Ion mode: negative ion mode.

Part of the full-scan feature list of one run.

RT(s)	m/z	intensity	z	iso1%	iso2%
465	162.834	8.1e0	-	-	-
466	197.807	6.3e0	-	-	-
466	171.935	5.1e0	-	-	-
466	100.934	2.1e1	-	-	-
466	141.874	5.1e0	-	-	-
467	104.928	4.1e0	-	-	-
467	249.859	3.0e0	-	-	-
467	125.878	2.6e1	-	-	-
467	183.014	1.2e1	-	-	-
467	129.872	5.1e0	-	-	-
467	205.859	2.0e0	-	-	-
468	137.012	3.2e1	-	-	-
468	1300.334	3.0e0	-	-	-
468	105.936	2.0e0	-	-	-
468	103.920	1.6e1	-	-	-
468	174.876	1.4e1	-	-	-
468	405.288	4.1e0	-	-	-
469	134.992	1.2e1	-	-	-
469	123.903	7.6e0	-	-	-
469	270.872	4.1e0	-	-	-
469	143.987	4.1e0	-	-	-
469	232.046	3.0e0	-	-	-
469	183.018	1.5e1	-	-	-
469	146.940	1.4e1	-	-	-
469	676.638	2.0e0	-	-	-
470	206.826	6.1e0	-	-	-
470	172.873	1.0e1	-	-	-
470	164.841	8.0e0	-	-	-
470	187.979	5.1e0	-	-	-
470	160.894	3.0e0	-	-	-
470	723.622	2.0e0	-	-	-
471	129.940	7.1e0	-	-	-
471	155.874	5.1e0	-	-	-
471	137.010	3.5e1	-	-	-
471	195.809	4.6e0	-	-	-
471	199.812	4.1e0	-	-	-
471	198.868	3.0e0	-	-	-
471	473.133	2.0e0	-	-	-
471	1771.529	2.0e0	-	-	-
472	130.893	4.1e0	-	-	-
472	235.935	3.2e0	-	-	-
472	427.096	3.0e0	-	-	-
472	100.934	2.7e1	-	-	-
472	165.906	6.1e0	-	-	-
472	178.871	3.0e0	-	-	-
473	125.876	2.4e1	-	-	-
473	159.867	9.8e0	-	-	-
473	178.983	9.1e0	-	-	-
473	135.899	7.8e0	-	-	-
473	176.866	2.0e0	-	-	-
473	127.874	2.4e1	-	-	-
473	169.910	4.1e0	-	-	-
473	153.868	3.9e0	-	-	-
474	101.937	1.2e1	-	-	-
474	114.934	7.1e0	-	-	-
474	147.892	4.1e0	-	-	-
474	1293.233	2.0e0	-	-	-
474	173.876	1.3e1	-	-	-
474	157.866	5.1e0	-	-	-
474	104.932	4.1e0	-	-	-
475	159.884	6.1e0	-	-	-
475	287.790	4.1e0	-	-	-
475	142.949	3.4e0	-	-	-
476	134.895	1.5e1	-	-	-
476	161.861	1.1e1	-	-	-
476	178.869	7.1e0	-	-	-
476	732.594	2.0e0	-	-	-
477	125.879	3.3e1	-	-	-
477	209.843	2.0e0	-	-	-
477	176.922	4.1e0	-	-	-
479	146.944	2.4e1	-	-	-
479	610.703	2.0e0	-	-	-
479	183.014	1.4e1	-	-	-
479	132.909	4.1e0	-	-	-
480	122.900	6.1e0	-	-	-
480	165.903	5.1e0	-	-	-
481	114.937	1.2e1	-	-	-
481	217.862	8.1e0	-	-	-
481	160.897	3.0e0	-	-	-
481	198.872	3.0e0	-	-	-
482	170.830	8.1e0	-	-	-
483	162.840	1.5e1	-	-	-
483	206.972	1.6e1	-	-	-
483	134.898	1.4e1	-	-	-
483	188.857	5.1e0	-	-	-
483	120.899	2.0e0	-	-	-
483	657.712	2.0e0	-	-	-
484	145.930	1.4e1	-	-	-
484	885.392	3.0e0	-	-	-
484	178.872	3.0e0	-	-	-
485	226.871	5.1e0	-	-	-
485	162.982	1.1e1	-	-	-
486	103.922	2.3e1	-	-	-
486	134.895	1.6e1	-	-	-
486	218.867	9.1e0	-	-	-
486	148.897	4.1e0	-	-	-
486	183.014	1.4e1	-	-	-
487	119.927	3.0e0	-	-	-
487	206.979	2.0e1	-	-	-
487	146.941	1.9e1	-	-	-
487	164.844	4.1e0	-	-	-
487	143.990	4.1e0	-	-	-
488	186.876	6.5e0	-	-	-
488	135.905	1.2e1	-	-	-
488	352.855	6.1e0	-	-	-
488	1229.291	2.0e0	-	-	-
488	618.662	2.0e0	-	-	-
488	640.061	2.0e0	-	-	-
489	167.883	4.1e0	-	-	-
489	195.916	3.0e0	-	-	-
490	425.108	5.1e0	-	-	-
491	103.926	1.0e1	-	-	-
491	104.924	4.1e0	-	-	-
491	101.938	8.0e0	-	-	-
491	112.987	6.1e0	-	-	-
491	185.865	3.0e0	-	-	-
491	235.931	3.0e0	-	-	-
491	636.659	2.0e0	-	-	-
492	160.845	1.6e1	-	-	-
492	163.859	6.2e0	-	-	-
492	150.982	2.0e0	-	-	-
492	511.269	7.6e0	-	-	-
492	123.898	4.1e0	-	-	-
493	125.877	2.7e1	-	-	-
493	145.936	7.1e0	-	-	-
493	134.985	1.2e1	-	-	-
493	218.872	1.1e1	-	-	-
494	178.980	1.2e1	-	-	-
494	162.981	1.0e1	-	-	-
494	162.844	8.1e0	-	-	-
494	118.998	7.1e0	-	-	-
494	563.131	9.1e0	-	-	-
494	153.870	4.8e0	-	-	-
494	127.924	3.0e0	-	-	-
495	102.951	2.6e1	-	-	-
495	103.922	1.7e1	-	-	-
495	235.931	3.0e0	-	-	-
495	110.942	3.0e0	-	-	-
495	1022.406	2.0e0	-	-	-
496	144.922	1.4e1	-	-	-
496	141.871	5.1e0	-	-	-
496	533.129	4.9e0	-	-	-
496	476.100	2.0e0	-	-	-
497	102.949	2.8e1	-	-	-
497	145.930	1.6e1	-	-	-
497	114.937	1.5e1	-	-	-
497	195.813	7.1e0	-	-	-
497	164.847	6.1e0	-	-	-
497	517.104	4.1e0	-	-	-
497	107.906	3.0e0	-	-	-
498	206.972	1.7e1	-	-	-
498	208.820	3.0e0	-	-	-
498	679.074	2.0e0	-	-	-
498	125.873	3.2e1	-	-	-
498	263.877	6.1e0	-	-	-
499	117.930	2.2e1	-	-	-
499	144.926	1.9e1	-	-	-
499	157.873	1.1e1	-	-	-
499	232.046	4.1e0	-	-	-
499	323.915	3.0e0	-	-	-
499	476.100	2.0e0	-	-	-
500	207.837	9.1e0	-	-	-
500	100.934	2.6e1	-	-	-
500	509.249	6.1e0	-	-	-
500	205.839	6.1e0	-	-	-
500	210.959	3.0e0	-	-	-
500	497.745	3.0e0	-	-	-
500	867.431	2.0e0	-	-	-
501	134.896	1.6e1	-	-	-
501	126.938	3.0e0	-	-	-
501	206.977	1.7e1	-	-	-
501	178.981	1.0e1	-	-	-
501	112.988	7.1e0	-	-	-
502	197.808	1.0e1	-	-	-
502	118.932	7.1e0	-	-	-
502	179.848	6.1e0	-	-	-
502	148.907	2.0e0	-	-	-
502	170.837	1.2e1	-	-	-
502	160.848	1.1e1	-	-	-
502	143.942	3.0e0	-	-	-
503	225.801	2.0e0	-	-	-
503	141.867	9.9e0	-	-	-
504	141.873	1.3e1	-	-	-
504	144.920	1.1e1	-	-	-
504	190.921	7.1e0	-	-	-
504	145.933	1.3e1	-	-	-
504	218.872	1.1e1	-	-	-
504	118.904	3.0e0	-	-	-
504	1396.267	2.0e0	-	-	-
506	125.872	2.6e1	-	-	-
506	135.900	1.0e1	-	-	-
506	511.275	7.3e0	-	-	-
507	127.872	2.4e1	-	-	-
507	118.990	1.1e1	-	-	-
507	297.823	3.0e0	-	-	-
507	124.896	3.0e0	-	-	-
507	199.855	7.1e0	-	-	-
508	206.973	1.7e1	-	-	-
508	162.989	1.1e1	-	-	-
508	134.985	8.6e0	-	-	-
508	164.839	7.1e0	-	-	-
508	180.860	6.1e0	-	-	-
508	469.789	3.0e0	-	-	-
508	129.868	6.1e0	-	-	-
508	187.983	6.1e0	-	-	-
508	189.862	5.3e0	-	-	-
508	168.832	4.1e0	-	-	-
509	103.918	2.3e1	-	-	-
509	205.843	7.3e0	-	-	-
509	177.917	3.0e0	-	-	-
510	104.931	5.1e0	-	-	-
510	182.867	3.0e0	-	-	-
510	232.054	2.0e0	-	-	-
510	101.939	9.1e0	-	-	-
510	1044.400	3.0e0	-	-	-
511	143.869	6.1e0	-	-	-
511	218.871	1.2e1	-	-	-
511	440.729	3.0e0	-	-	-
512	174.881	1.2e1	-	-	-
512	183.021	1.0e1	-	-	-
512	157.856	7.1e0	-	-	-
513	112.989	6.7e0	-	-	-
513	117.929	2.0e1	-	-	-
513	162.979	1.5e1	-	-	-
513	162.839	1.4e1	-	-	-
514	159.875	1.3e1	-	-	-
514	215.864	7.4e0	-	-	-
514	703.528	3.0e0	-	-	-
514	134.901	1.9e1	-	-	-
514	144.923	1.6e1	-	-	-
514	134.986	1.2e1	-	-	-
514	171.897	4.1e0	-	-	-
515	173.874	1.9e1	-	-	-
515	122.896	1.1e1	-	-	-
515	163.867	9.5e0	-	-	-
515	196.869	4.1e0	-	-	-
516	146.940	1.4e1	-	-	-
516	170.883	4.1e0	-	-	-
516	127.954	2.0e0	-	-	-
517	162.986	1.5e1	-	-	-
517	160.845	1.8e1	-	-	-
517	135.901	7.1e0	-	-	-
517	157.863	6.1e0	-	-	-
518	103.923	1.8e1	-	-	-
518	187.978	8.7e0	-	-	-
518	199.808	7.1e0	-	-	-
518	101.939	1.3e1	-	-	-
518	165.907	6.1e0	-	-	-
519	206.977	1.6e1	-	-	-
519	174.881	1.5e1	-	-	-
519	235.941	2.0e0	-	-	-
519	1029.383	2.0e0	-	-	-
519	100.935	2.4e1	-	-	-
519	151.928	4.1e0	-	-	-
519	138.865	4.1e0	-	-	-
519	209.829	3.0e0	-	-	-
519	103.958	2.0e0	-	-	-
521	118.934	1.0e1	-	-	-
521	145.936	1.0e1	-	-	-
521	134.989	1.2e1	-	-	-
521	235.920	4.1e0	-	-	-
521	368.982	2.0e0	-	-	-
522	215.888	6.1e0	-	-	-
522	182.861	4.5e0	-	-	-
522	163.846	4.1e0	-	-	-
522	407.279	3.0e0	-	-	-
522	125.876	2.6e1	-	-	-
522	144.932	1.4e1	-	-	-
522	129.937	5.2e0	-	-	-
522	685.584	2.0e0	-	-	-
523	170.835	9.1e0	-	-	-
523	126.931	4.1e0	-	-	-
523	144.924	1.8e1	-	-	-
523	112.989	6.1e0	-	-	-
523	359.793	2.0e0	-	-	-
524	162.843	1.4e1	-	-	-
524	145.931	1.3e1	-	-	-
524	188.860	4.9e0	-	-	-
524	126.886	3.0e0	-	-	-
524	127.875	2.4e1	-	-	-
524	147.895	3.0e0	-	-	-
525	207.838	8.0e0	-	-	-
525	197.861	6.1e0	-	-	-
525	186.873	5.1e0	-	-	-
525	152.906	4.1e0	-	-	-
525	134.898	1.9e1	-	-	-
525	638.605	2.0e0	-	-	-
526	195.811	9.1e0	-	-	-
526	118.993	8.9e0	-	-	-
526	429.831	8.8e0	-	-	-
526	129.870	7.6e0	-	-	-
526	152.900	3.0e0	-	-	-
526	359.793	2.0e0	-	-	-
526	206.826	2.0e0	-	-	-
526	159.877	7.1e0	-	-	-
527	179.840	4.7e0	-	-	-
527	178.984	1.2e1	-	-	-
527	141.869	1.1e1	-	-	-
527	176.828	3.0e0	-	-	-
528	206.981	1.8e1	-	-	-
528	122.891	7.6e0	-	-	-
528	429.817	5.1e0	-	-	-
528	1996.883	3.0e0	-	-	-
528	169.905	5.1e0	-	-	-
528	209.832	4.9e0	-	-	-
529	183.017	1.7e1	-	-	-
529	114.933	1.0e1	-	-	-
529	134.991	1.0e1	-	-	-
529	190.927	8.5e0	-	-	-
530	187.847	8.1e0	-	-	-
530	170.876	4.1e0	-	-	-
530	167.874	4.1e0	-	-	-
530	174.874	1.4e1	-	-	-
531	172.829	6.7e0	-	-	-
531	103.924	1.7e1	-	-	-
531	127.925	3.0e0	-	-	-
532	117.927	2.1e1	-	-	-
532	197.817	1.2e1	-	-	-
532	195.813	1.4e1	-	-	-
532	130.890	4.1e0	-	-	-
533	134.897	1.8e1	-	-	-
533	160.848	1.8e1	-	-	-
533	447.144	9.2e0	-	-	-
533	176.850	6.1e0	-	-	-
533	182.856	4.1e0	-	-	-
534	217.864	1.2e1	-	-	-
534	151.928	4.1e0	-	-	-
534	157.868	7.7e0	-	-	-
534	118.904	4.1e0	-	-	-
535	136.900	1.1e1	-	-	-
535	199.811	6.2e0	-	-	-
536	100.933	3.5e1	-	-	-
536	127.873	2.1e1	-	-	-
536	135.903	8.1e0	-	-	-
536	134.891	1.4e1	-	-	-
536	159.869	7.8e0	-	-	-
536	101.932	5.1e0	-	-	-
536	486.092	4.1e0	-	-	-
537	102.950	3.3e1	-	-	-
537	520.063	1.5e1	-	-	-
537	170.832	1.1e1	-	-	-
537	160.843	1.1e1	-	-	-
537	153.871	7.1e0	-	-	-
538	146.941	1.4e1	-	-	-
538	136.894	8.1e0	-	-	-
538	187.980	8.1e0	-	-	-
538	142.940	3.0e0	-	-	-
538	161.868	1.5e1	-	-	-
538	103.920	1.3e1	-	-	-
539	657.046	6.1e0	-	-	-
540	125.872	2.1e1	-	-	-
540	135.896	7.1e0	-	-	-
540	168.837	1.2e1	-	-	-
540	174.880	1.1e1	-	-	-
540	143.986	4.1e0	-	-	-
541	144.927	1.0e1	-	-	-
541	522.068	5.1e0	-	-	-
541	145.933	1.4e1	-	-	-
541	141.870	8.1e0	-	-	-
541	678.018	6.1e0	-	-	-
541	112.982	6.1e0	-	-	-
542	162.839	1.0e1	-	-	-
542	178.982	9.8e0	-	-	-
542	199.811	6.1e0	-	-	-
542	155.874	3.0e0	-	-	-
543	531.090	2.6e1	-	-	-
544	206.980	1.8e1	-	-	-
544	174.832	5.7e0	-	-	-
544	135.904	8.1e0	-	-	-
545	216.853	8.1e0	-	-	-
545	218.867	7.8e0	-	-	-
545	164.845	4.9e0	-	-	-
546	103.923	1.7e1	-	-	-
546	520.072	9.1e0	-	-	-
546	114.941	1.3e1	-	-	-
546	511.102	9.8e0	-	-	-
547	160.844	2.4e1	-	-	-
547	293.181	1.1e1	-	-	-
547	153.871	7.5e0	-	-	-
547	143.991	6.1e0	-	-	-
548	135.910	1.2e1	-	-	-
548	145.933	1.0e1	-	-	-
548	151.882	6.1e0	-	-	-
548	112.987	9.1e0	-	-	-
548	678.007	6.1e0	-	-	-
549	127.874	2.6e1	-	-	-
549	118.996	1.0e1	-	-	-
549	528.110	8.1e0	-	-	-
549	180.856	7.4e0	-	-	-
549	100.935	2.2e1	-	-	-
549	122.898	7.8e0	-	-	-
550	125.931	1.4e1	-	-	-
550	162.982	1.3e1	-	-	-
550	123.905	6.7e0	-	-	-
550	162.844	2.1e1	-	-	-
552	117.931	2.3e1	-	-	-
552	197.810	1.4e1	-	-	-
552	134.895	1.7e1	-	-	-
552	183.016	1.3e1	-	-	-
553	171.934	6.1e0	-	-	-
